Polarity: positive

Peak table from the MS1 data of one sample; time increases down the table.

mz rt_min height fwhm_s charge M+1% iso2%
592.590 16.36 3.9e1 10 - - -
552.541 16.36 2.9e1 5 - - -
111.523 16.36 2.9e1 8 - - -
619.621 16.36 1.6e1 4 - - -
100.013 16.36 1.2e1 9 - - -
613.622 16.36 6.8e0 4 - - -
111.519 16.36 3.1e1 6 - - -
524.523 16.36 2.6e1 6 - - -
632.608 16.36 2.4e1 4 - - -
650.659 16.36 2.3e1 5 - - -
674.648 16.36 1.8e1 5 - - -
628.591 16.36 1.6e1 4 - - -
136.023 16.36 1.5e1 17 - - -
556.581 16.36 1.5e1 3 - - -
443.341 16.36 1.4e1 5 - - -
142.992 16.36 1.2e1 8 - - -
596.612 16.37 2.7e1 8 - - -
555.565 16.37 1.1e1 5 - - -
684.646 16.37 9.1e0 6 - - -
594.602 16.38 3.8e1 7 - - -
588.557 16.38 1.9e1 4 - - -
715.198 16.38 1.5e1 4 - - -
591.557 16.38 1.4e1 5 - - -
484.483 16.38 7.1e0 4 - - -
101.008 16.38 6.1e0 6 - - -
536.520 16.39 3.3e1 7 - - -
538.536 16.39 3.2e1 6 - - -
548.507 16.39 2.0e1 9 - - -
523.497 16.39 1.6e1 4 - - -
494.812 16.39 1.2e1 4 - - -
549.524 16.39 1.1e1 5 - - -
660.637 16.40 2.2e1 6 - - -
546.495 16.40 1.1e1 4 - - -
568.570 16.41 2.9e1 3 - - -
524.512 16.41 1.8e1 4 - - -
406.346 16.41 1.5e1 6 - - -
136.021 16.41 1.3e1 4 - - -
621.306 16.41 2.4e1 4 - - -
522.508 16.41 2.2e1 5 - - -
534.511 16.41 2.1e1 4 - - -
